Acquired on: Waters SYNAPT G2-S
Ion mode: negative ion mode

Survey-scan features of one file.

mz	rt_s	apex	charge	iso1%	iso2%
449.310	667	1.8e2	-	-	-
987.780	669	1.5e2	-	-	-
358.844	670	2.0e2	-	-	-
484.869	672	2.8e2	-	-	-
709.563	672	2.0e2	-	-	-
313.167	673	2.7e2	-	-	-
198.864	673	2.5e2	-	-	-
353.143	674	2.0e2	-	-	-
681.530	674	1.8e2	-	-	-
100.926	674	1.1e2	-	-	-
212.911	675	1.7e2	-	-	-
442.805	675	1.5e2	-	-	-
668.510	676	1.8e2	-	-	-
356.159	677	2.6e2	-	-	-
201.906	677	2.1e2	-	-	-
119.947	677	2.1e2	-	-	-
468.895	677	1.7e2	-	-	-
348.895	678	2.7e2	-	-	-
410.160	679	1.9e2	-	-	-
184.915	680	2.7e2	-	-	-
395.160	680	2.2e2	-	-	-
328.809	680	2.1e2	-	-	-
373.164	680	1.3e2	-	-	-
312.836	681	1.8e2	-	-	-
271.228	681	1.6e2	-	-	-
877.653	683	1.9e2	-	-	-
174.002	684	1.9e2	-	-	-
308.917	684	1.5e2	-	-	-
341.002	685	2.8e2	-	-	-
323.188	685	2.7e2	-	-	-
267.153	685	2.3e2	-	-	-
145.931	685	2.2e2	-	-	-
290.857	685	1.7e2	-	-	-
281.249	685	1.5e2	-	-	-
298.156	685	1.2e2	-	-	-
499.292	686	2.8e2	-	-	-
337.182	687	2.2e2	-	-	-
195.064	687	1.4e2	-	-	-
267.144	688	2.7e2	-	-	-
351.220	688	2.5e2	-	-	-
358.845	689	2.2e2	-	-	-
238.814	689	1.7e2	-	-	-
213.014	689	1.7e2	-	-	-
198.865	690	2.2e2	-	-	-
988.782	692	1.9e2	-	-	-
381.171	692	1.9e2	-	-	-
691.593	692	1.6e2	-	-	-
297.242	694	2.6e2	-	-	-
383.136	694	2.4e2	-	-	-
341.144	694	1.7e2	-	-	-
141.924	694	1.7e2	-	-	-
692.533	694	1.6e2	-	-	-
449.218	695	2.6e2	-	-	-
101.941	695	2.5e2	-	-	-
284.841	695	2.0e2	-	-	-
500.841	695	1.4e2	-	-	-
138.020	696	2.8e2	-	-	-
348.892	696	2.7e2	-	-	-
132.900	696	2.0e2	-	-	-
653.494	696	1.9e2	-	-	-
129.928	696	1.9e2	-	-	-
312.836	697	1.9e2	-	-	-
498.928	697	1.6e2	-	-	-
271.227	698	1.9e2	-	-	-
206.898	699	2.6e2	-	-	-
236.959	699	2.0e2	-	-	-
212.910	700	2.3e2	-	-	-
323.191	700	2.1e2	-	-	-
738.589	700	1.9e2	-	-	-
178.051	701	2.6e2	-	-	-
225.053	701	2.2e2	-	-	-
145.932	701	1.9e2	-	-	-
174.934	701	1.5e2	-	-	-
806.617	702	1.4e2	-	-	-
184.864	703	2.2e2	-	-	-
352.225	703	1.5e2	-	-	-
389.197	705	2.3e2	-	-	-
763.566	705	2.0e2	-	-	-
299.258	705	1.7e2	-	-	-
805.616	706	2.8e2	-	-	-
358.844	706	2.3e2	-	-	-
292.986	706	2.0e2	-	-	-
379.155	706	1.9e2	-	-	-
296.795	707	1.8e2	-	-	-
384.189	707	1.7e2	-	-	-
213.014	709	2.1e2	-	-	-
194.091	709	1.8e2	-	-	-
416.881	710	1.9e2	-	-	-
374.907	710	1.8e2	-	-	-
919.701	711	2.1e2	1	80	-
374.819	711	1.7e2	-	-	-
327.126	711	1.6e2	-	-	-
552.854	712	2.2e2	-	-	-
449.312	712	2.0e2	-	-	-
358.848	712	1.9e2	-	-	-
356.161	713	2.8e2	-	-	-
202.858	713	1.4e2	-	-	-
236.961	713	1.2e2	-	-	-
198.865	714	2.5e2	-	-	-
170.944	714	2.3e2	-	-	-
439.124	714	2.3e2	-	-	-
229.903	714	1.8e2	-	-	-
270.879	714	1.5e2	-	-	-
467.410	716	2.2e2	-	-	-
468.894	716	2.0e2	-	-	-
173.083	716	1.7e2	-	-	-
667.511	717	2.7e2	-	-	-
877.655	717	2.2e2	-	-	-
121.030	717	1.6e2	-	-	-
333.132	718	2.7e2	-	-	-
299.258	718	2.5e2	-	-	-
217.853	718	2.3e2	-	-	-
351.216	718	1.4e2	-	-	-
682.532	719	2.4e2	-	-	-
342.871	719	2.3e2	-	-	-
338.207	719	2.3e2	-	-	-
292.985	719	1.9e2	-	-	-
297.243	720	2.4e2	-	-	-
500.843	721	2.0e2	-	-	-
397.331	721	1.6e2	-	-	-
710.560	722	2.9e2	-	-	-
358.845	722	1.6e2	-	-	-
125.929	723	2.6e2	-	-	-
233.972	724	2.6e2	-	-	-
235.101	724	1.4e2	-	-	-
322.891	725	2.8e2	-	-	-
328.810	725	2.8e2	-	-	-
267.147	725	2.7e2	-	-	-
323.190	725	1.9e2	-	-	-
295.174	725	1.8e2	-	-	-
432.856	725	1.2e2	-	-	-
119.947	728	2.1e2	-	-	-
416.882	728	1.9e2	-	-	-
333.136	729	2.0e2	-	-	-
425.360	729	1.9e2	-	-	-
877.657	729	1.7e2	-	-	-
146.983	729	1.3e2	-	-	-
267.144	730	2.4e2	-	-	-
125.097	730	1.9e2	-	-	-
377.273	730	1.8e2	-	-	-
467.405	730	1.5e2	-	-	-
765.620	730	1.4e2	-	-	-
290.858	730	1.4e2	-	-	-
987.783	731	2.5e2	-	-	-
381.171	731	2.1e2	-	-	-
197.964	731	2.1e2	-	-	-
439.273	732	2.9e2	-	-	-
274.884	732	2.7e2	-	-	-
166.955	732	2.6e2	-	-	-
299.258	732	2.3e2	-	-	-
393.170	732	1.4e2	-	-	-
172.990	733	2.4e2	-	-	-
379.265	733	1.8e2	-	-	-
242.178	733	1.5e2	-	-	-
361.167	733	1.4e2	-	-	-
312.173	734	2.7e2	-	-	-
485.276	734	2.4e2	-	-	-
312.835	734	1.9e2	-	-	-
233.154	734	1.7e2	-	-	-
146.968	735	2.3e2	-	-	-
500.839	736	2.1e2	-	-	-
342.872	736	1.7e2	-	-	-
353.213	737	2.7e2	-	-	-
492.358	737	2.5e2	-	-	-
254.906	737	2.4e2	-	-	-
295.180	737	1.8e2	-	-	-
568.823	739	2.7e2	-	-	-
793.638	739	2.0e2	-	-	-
941.777	739	1.8e2	-	-	-
763.575	739	1.3e2	-	-	-
212.910	740	2.1e2	-	-	-
458.866	741	2.0e2	-	-	-
233.973	741	1.7e2	-	-	-
878.662	742	2.3e2	-	-	-
125.928	742	2.1e2	-	-	-
250.145	743	2.2e2	-	-	-
353.141	745	2.7e2	-	-	-
299.258	745	2.4e2	-	-	-
341.003	745	1.9e2	-	-	-
442.805	745	1.6e2	-	-	-
338.208	745	1.5e2	-	-	-
484.867	746	2.7e2	-	-	-
919.694	746	2.3e2	-	-	-
421.223	746	2.3e2	-	-	-
128.960	746	1.5e2	-	-	-
225.055	747	2.3e2	-	-	-
114.934	748	1.8e2	-	-	-
271.227	748	1.7e2	-	-	-
987.780	750	2.4e2	-	-	-
138.020	750	1.7e2	-	-	-
361.165	750	1.3e2	-	-	-
254.809	751	2.3e2	-	-	-
119.947	752	2.2e2	-	-	-
645.527	752	1.6e2	-	-	-
132.900	752	1.3e2	-	-	-
225.052	753	2.6e2	-	-	-
194.090	753	1.8e2	-	-	-
610.813	753	1.4e2	-	-	-
381.170	754	1.7e2	-	-	-
626.784	755	2.1e2	-	-	-
